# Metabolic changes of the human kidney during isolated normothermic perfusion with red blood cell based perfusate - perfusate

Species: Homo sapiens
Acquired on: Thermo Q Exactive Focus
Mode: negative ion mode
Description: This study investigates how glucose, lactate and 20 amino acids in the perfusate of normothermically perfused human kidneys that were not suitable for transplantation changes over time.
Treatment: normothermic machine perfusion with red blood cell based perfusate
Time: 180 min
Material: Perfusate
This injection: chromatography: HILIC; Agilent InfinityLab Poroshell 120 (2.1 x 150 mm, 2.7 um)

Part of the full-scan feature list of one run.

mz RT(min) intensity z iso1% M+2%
116.035 12.86 4.4e4 - - -
288.082 12.86 4.3e4 - - -
269.248 12.86 3.4e4 - - -
143.034 12.86 3.2e4 - - -
130.060 12.86 3.1e4 - - -
308.060 12.87 1.3e5 - - -
274.916 12.87 2.0e5 - - -
162.893 12.88 3.2e4 - - -
103.003 12.88 7.7e4 - - -
659.986 12.88 5.0e4 - - -
117.019 12.89 9.9e4 - - -
158.046 12.89 7.2e4 - - -
119.000 12.89 4.7e4 - - -
243.134 12.89 3.4e4 - - -
229.119 12.89 9.7e4 - - -
201.025 12.89 7.7e4 - - -
162.041 12.89 6.7e4 - - -
76.979 12.89 4.9e4 - - -
185.154 12.89 3.6e4 - - -
151.061 12.89 3.0e4 - - -
134.973 12.90 1.3e5 - - -
176.064 12.90 7.0e4 - - -
158.969 12.90 4.6e4 - - -
145.077 12.90 3.3e4 - - -
317.976 12.90 2.9e4 - - -
123.021 12.90 1.0e5 - - -
83.033 12.90 3.8e4 - - -
138.936 12.90 3.1e4 - - -
140.971 12.91 2.4e5 - - -
76.979 12.91 4.7e4 - - -
181.071 12.91 4.1e4 - - -
122.033 12.91 3.7e4 - - -
249.986 12.91 3.4e4 - - -
166.957 12.91 3.4e4 - - -
147.946 12.91 3.3e4 - - -
173.045 12.92 3.2e4 - - -
221.066 12.92 3.1e4 - - -
235.953 12.92 6.6e4 - - -
115.003 12.92 4.6e4 - - -
132.030 12.92 4.0e4 - - -
162.893 12.92 3.3e4 - - -
325.183 12.92 3.1e4 - - -
171.066 12.92 3.1e4 - - -
161.045 12.93 2.4e5 - - -
177.040 12.93 1.6e5 - - -
137.996 12.93 4.7e4 - - -
247.990 12.94 1.9e5 - - -
133.014 12.94 1.8e5 - - -
239.016 12.94 1.3e5 - - -
186.077 12.94 9.1e4 - - -
392.042 12.94 7.2e4 - - -
196.866 12.94 5.0e4 - - -
189.040 12.94 3.1e4 - - -
115.007 12.94 2.5e5 - - -
191.055 12.95 8.3e4 - - -
145.051 12.95 3.7e4 - - -
157.050 12.95 1.3e5 - - -
189.077 12.95 9.7e4 - - -
344.818 12.95 3.0e4 - - -
163.024 12.96 1.3e5 - - -
205.071 12.96 5.3e4 - - -
343.994 12.96 4.7e4 - - -
185.154 12.96 4.1e4 - - -
90.028 12.96 4.1e4 - - -
202.035 12.96 3.6e4 - - -
306.875 12.96 3.2e4 - - -
144.029 12.96 3.1e4 - - -
140.981 12.97 4.4e4 - - -
190.035 12.97 9.4e4 - - -
149.009 12.97 6.7e4 - - -
174.040 12.97 5.1e4 - - -
284.919 12.97 4.0e4 - - -
290.077 12.97 4.0e4 - - -
353.010 12.98 3.7e4 - - -
189.040 12.98 3.1e4 - - -
178.963 12.98 4.1e4 - - -
272.882 12.98 2.9e4 - - -
85.029 12.99 7.0e4 - - -
175.005 12.99 6.4e4 - - -
270.062 12.99 5.0e4 - - -
141.052 12.99 4.4e4 - - -
162.049 12.99 2.9e4 - - -
205.035 12.99 1.6e5 - - -
307.875 12.99 3.4e4 - - -
128.951 12.99 3.1e4 - - -
94.990 13.00 8.7e4 - - -
125.900 13.00 3.8e4 - - -
344.319 13.00 6.5e4 - - -
174.899 13.02 8.7e4 - - -
140.970 13.02 8.5e4 - - -
175.007 13.02 4.5e4 - - -
96.985 13.02 2.9e4 - - -
115.007 13.02 2.5e5 - - -
343.820 13.02 2.9e4 - - -
172.901 13.03 8.4e4 - - -
193.023 13.03 6.3e4 - - -
156.893 13.03 4.5e4 - - -
207.014 13.03 4.3e4 - - -
746.807 13.03 3.6e4 - - -
158.127 13.03 3.1e4 - - -
125.900 13.03 4.2e4 - - -
161.108 13.03 3.4e4 - - -
159.077 13.04 3.5e4 - - -
146.025 13.04 3.0e4 - - -
548.866 13.04 2.3e5 - - -
207.138 13.04 2.9e4 - - -
187.098 13.05 3.4e4 - - -
151.026 13.05 2.8e4 - - -
403.831 13.05 2.8e4 - - -
119.070 13.06 4.8e4 - - -
111.947 13.06 4.6e4 - - -
130.060 13.06 3.3e4 - - -
216.853 13.07 2.2e5 - - -
209.030 13.07 6.5e4 - - -
173.045 13.07 3.0e4 - - -
202.035 13.07 4.1e4 - - -
329.030 13.08 5.2e4 - - -
605.955 13.08 4.0e4 - - -
153.991 13.08 3.4e4 - - -
188.058 13.08 3.2e4 - - -
174.893 13.08 2.2e5 - - -
115.007 13.09 2.6e5 - - -
141.060 13.09 1.1e5 - - -
199.957 13.09 3.0e4 - - -
201.123 13.09 3.0e4 - - -
140.973 13.10 9.5e4 - - -
187.107 13.11 8.4e4 - - -
175.005 13.11 6.2e4 - - -
136.991 13.11 4.9e4 - - -
80.974 13.11 2.5e5 - - -
111.009 13.11 8.3e4 - - -
125.900 13.12 3.7e4 - - -
272.826 13.12 3.1e4 - - -
113.024 13.12 3.0e4 - - -
172.088 13.13 3.7e4 - - -
424.076 13.13 2.8e4 - - -
98.972 13.13 3.2e4 - - -
234.378 13.13 3.2e4 - - -
156.895 13.14 3.9e4 - - -
140.987 13.15 6.1e4 - - -
216.853 13.15 3.0e4 - - -
174.893 13.16 2.3e5 - - -
125.900 13.16 4.5e4 - - -
76.979 13.16 4.1e4 - - -
157.994 13.17 3.5e4 - - -
88.988 13.17 2.3e5 - - -
115.007 13.18 2.2e5 1 8 -
253.217 13.18 3.6e4 - - -
199.957 13.18 3.5e4 - - -
256.947 13.19 7.5e4 - - -
100.009 13.19 5.5e4 - - -
119.070 13.19 4.0e4 - - -
174.012 13.20 6.2e4 - - -
123.021 13.20 1.0e5 - - -
388.876 13.20 7.0e4 - - -
191.055 13.20 3.4e4 - - -
187.097 13.20 3.0e4 - - -
125.900 13.21 4.2e4 - - -
351.310 13.21 2.9e4 - - -
90.010 13.21 2.9e4 - - -
176.935 13.22 3.0e4 - - -
162.960 13.22 3.1e4 - - -
252.944 13.23 3.0e4 - - -
162.960 13.24 3.0e4 - - -
192.911 13.24 2.9e4 - - -
307.876 13.24 2.9e4 - - -
115.007 13.25 2.5e5 - - -
174.907 13.25 6.2e4 - - -
175.007 13.25 4.3e4 - - -
140.973 13.26 8.2e4 - - -
119.000 13.26 4.6e4 - - -
125.900 13.27 4.2e4 - - -
174.893 13.28 2.1e5 - - -
76.970 13.28 5.7e4 - - -
80.974 13.29 2.3e5 - - -
200.953 13.29 1.1e5 - - -
256.939 13.29 2.9e4 - - -
76.979 13.29 3.2e4 - - -
154.965 13.30 3.3e4 - - -
174.899 13.31 7.0e4 - - -
138.935 13.31 3.1e4 - - -
196.915 13.32 6.5e4 - - -
140.971 13.32 6.2e4 - - -
176.935 13.33 3.2e4 - - -
115.007 13.34 2.5e5 1 4 -
352.924 13.34 1.9e5 - - -
467.047 13.34 8.4e4 - - -
125.900 13.34 4.8e4 - - -
140.972 13.35 5.8e4 - - -
202.035 13.36 3.1e4 - - -
115.007 13.37 2.5e5 1 4 -
151.061 13.37 3.1e4 - - -
256.938 13.37 2.9e4 - - -
463.044 13.37 1.5e5 - - -
174.892 13.37 1.4e5 - - -
141.062 13.37 6.1e4 - - -
119.069 13.37 5.3e4 - - -
445.033 13.37 4.6e4 - - -
533.067 13.37 3.7e4 - - -
130.060 13.38 2.8e4 - - -
123.902 13.39 1.2e5 - - -
113.024 13.39 2.8e4 - - -
187.097 13.39 2.8e4 - - -
175.020 13.40 2.4e5 - - -
119.070 13.41 4.2e4 - - -
76.979 13.41 4.2e4 - - -
191.055 13.42 3.4e4 - - -
332.909 13.43 1.0e5 - - -
119.000 13.43 4.9e4 - - -
156.894 13.43 3.5e4 - - -
88.988 13.44 2.2e5 - - -
175.005 13.44 5.6e4 - - -
76.970 13.44 5.5e4 - - -
156.893 13.45 3.5e4 - - -
140.973 13.46 4.8e4 - - -
172.088 13.47 2.9e4 - - -
76.970 13.47 4.9e4 - - -
201.123 13.47 2.9e4 - - -
85.029 13.48 5.4e4 - - -
140.986 13.49 5.8e4 - - -
182.997 13.49 3.0e4 - - -
174.893 13.49 2.3e5 - - -
140.971 13.49 4.5e4 - - -
118.999 13.49 4.3e4 - - -
146.025 13.49 3.0e4 - - -
105.019 13.51 1.2e5 - - -
125.900 13.51 4.6e4 - - -
156.893 13.51 3.6e4 - - -
175.020 13.52 2.1e5 - - -
174.895 13.52 2.5e5 - - -
140.972 13.52 4.3e4 - - -
76.970 13.54 6.2e4 - - -
175.018 13.55 2.5e5 - - -
78.959 13.56 2.0e5 - - -
174.907 13.56 6.5e4 - - -
140.972 13.56 4.0e4 - - -
174.892 13.58 1.5e5 - - -
140.986 13.58 5.4e4 - - -
164.011 13.60 3.6e4 - - -
175.005 13.62 5.0e4 - - -
141.063 13.62 3.3e4 - - -
444.031 13.64 2.4e5 - - -
78.959 13.64 1.7e5 - - -
194.409 13.65 6.1e4 - - -
256.939 13.65 3.4e4 - - -
406.840 13.65 3.5e4 - - -
176.935 13.67 2.8e4 - - -
78.958 13.68 2.6e5 - - -
464.036 13.68 1.6e5 - - -
125.900 13.68 4.3e4 - - -
76.979 13.69 3.8e4 - - -
156.895 13.69 3.7e4 - - -
318.360 13.69 3.0e4 - - -
78.958 13.71 2.5e5 - - -
115.007 13.71 2.3e5 - - -
130.060 13.71 3.0e4 - - -
151.061 13.72 2.9e4 - - -
174.893 13.74 2.4e5 - - -
125.900 13.74 5.0e4 - - -
92.034 13.75 2.0e5 - - -
119.001 13.75 5.1e4 - - -
187.097 13.75 3.0e4 - - -
175.006 13.77 5.0e4 - - -
78.958 13.79 2.5e5 - - -
272.924 13.79 1.2e5 - - -
164.011 13.80 2.8e4 - - -
287.397 13.82 3.9e4 - - -
174.893 13.83 2.3e5 - - -
76.979 13.83 3.5e4 - - -
199.957 13.83 3.0e4 - - -
96.977 13.84 7.9e4 - - -
414.858 13.85 3.1e4 - - -
176.935 13.85 2.8e4 - - -
191.055 13.87 2.9e4 - - -
125.900 13.87 4.4e4 - - -
172.088 13.88 3.3e4 - - -
174.906 13.90 4.6e4 - - -
187.051 13.90 2.8e4 - - -
78.958 13.91 2.4e5 - - -
175.016 13.91 2.0e5 - - -
175.022 13.91 3.3e4 - - -
130.060 13.91 2.8e4 - - -
76.979 13.92 3.1e4 - - -
80.974 13.94 1.7e5 - - -
125.900 13.94 4.4e4 - - -
176.063 13.95 2.9e4 - - -
78.958 13.95 2.5e5 - - -
88.988 13.95 2.0e5 - - -
76.979 13.96 3.1e4 - - -
151.061 13.97 3.1e4 - - -
76.970 13.98 5.6e4 - - -
174.895 13.98 2.3e5 - - -
172.088 13.98 2.8e4 - - -
78.958 14.01 2.5e5 - - -
159.077 14.01 3.2e4 - - -
125.900 14.02 3.7e4 - - -
151.061 14.02 3.1e4 - - -
85.029 14.02 5.0e4 - - -
78.958 14.03 2.3e5 - - -
78.959 14.05 2.1e5 - - -
115.003 14.05 3.3e4 - - -
209.030 14.06 3.7e4 - - -
130.060 14.08 3.0e4 - - -
187.097 14.08 2.9e4 - - -
115.007 14.11 2.4e5 - - -
78.958 14.11 2.2e5 - - -
175.022 14.11 5.2e4 - - -
125.900 14.11 3.8e4 - - -
174.893 14.12 2.3e5 - - -
78.959 14.13 1.9e5 - - -
84.009 14.13 4.9e4 - - -
175.019 14.13 2.4e5 - - -
119.069 14.13 5.2e4 - - -
141.061 14.13 3.5e4 - - -
176.063 14.13 3.0e4 - - -
162.893 14.15 2.8e4 - - -
174.895 14.15 2.3e5 - - -
119.000 14.15 4.9e4 - - -
78.958 14.16 2.5e5 - - -
125.900 14.18 4.8e4 - - -
140.973 14.18 3.0e4 - - -
88.040 14.22 4.1e4 - - -
175.016 14.22 1.7e5 - - -
76.970 14.23 6.0e4 - - -
85.029 14.24 5.4e4 - - -
111.008 14.24 6.1e4 - - -
188.058 14.24 3.3e4 - - -
119.069 14.25 5.2e4 - - -
174.907 14.26 4.2e4 - - -
78.958 14.26 2.2e5 - - -
96.977 14.28 7.4e4 - - -
76.979 14.28 3.3e4 - - -
78.958 14.29 2.0e5 - - -
175.018 14.32 2.2e5 - - -
119.069 14.32 4.9e4 - - -
175.005 14.32 5.2e4 - - -
174.906 14.32 3.9e4 - - -
115.007 14.33 2.3e5 - - -
125.900 14.34 3.7e4 - - -
78.958 14.35 2.1e5 - - -
174.893 14.35 1.9e5 - - -
118.999 14.35 4.6e4 - - -
78.958 14.38 2.2e5 - - -
175.020 14.38 1.5e5 - - -
134.894 14.38 8.8e4 - - -
119.071 14.38 3.6e4 - - -
80.012 14.38 2.8e4 - - -
174.908 14.40 3.5e4 - - -
115.007 14.41 2.2e5 - - -
174.894 14.44 2.2e5 - - -
119.000 14.44 5.0e4 - - -
174.908 14.44 4.4e4 - - -
175.020 14.45 1.8e5 - - -
111.009 14.45 5.6e4 - - -
119.070 14.45 4.8e4 - - -
465.040 14.45 2.8e4 - - -
76.970 14.45 5.8e4 - - -
125.900 14.46 3.6e4 - - -
78.958 14.47 2.2e5 - - -
76.979 14.50 3.1e4 - - -
84.009 14.51 5.8e4 - - -
175.006 14.51 2.9e4 - - -
175.018 14.52 2.1e5 - - -
174.892 14.54 1.3e5 - - -
96.977 14.54 8.0e4 - - -
118.999 14.54 3.8e4 - - -
119.069 14.54 5.4e4 - - -
174.908 14.55 3.9e4 - - -
78.958 14.56 2.0e5 - - -
175.018 14.58 2.1e5 - - -
115.007 14.61 2.1e5 - - -
125.900 14.61 4.0e4 - - -
156.894 14.63 3.1e4 - - -
119.000 14.64 4.7e4 - - -
174.895 14.64 2.0e5 - - -
175.016 14.64 1.1e5 - - -
175.005 14.65 4.4e4 - - -
125.900 14.65 3.7e4 - - -
174.905 14.65 3.2e4 - - -
78.958 14.67 1.7e5 - - -
95.980 14.67 1.3e5 - - -
115.007 14.68 2.1e5 1 7 -
196.903 14.68 2.8e4 - - -
119.001 14.69 5.4e4 - - -
156.894 14.69 3.3e4 - - -
185.118 14.69 3.2e4 - - -
96.977 14.70 8.0e4 - - -
140.986 14.70 7.6e4 - - -
202.062 14.70 2.8e4 - - -
88.988 14.71 1.7e5 - - -
638.005 14.71 7.8e4 - - -
125.900 14.71 3.5e4 - - -
78.958 14.72 2.1e5 - - -
175.019 14.72 2.1e5 - - -
174.892 14.72 1.3e5 - - -
174.899 14.72 4.6e4 - - -
119.069 14.73 5.4e4 - - -
214.859 14.73 1.6e5 - - -
256.871 14.73 9.4e4 - - -
218.851 14.73 8.9e4 - - -
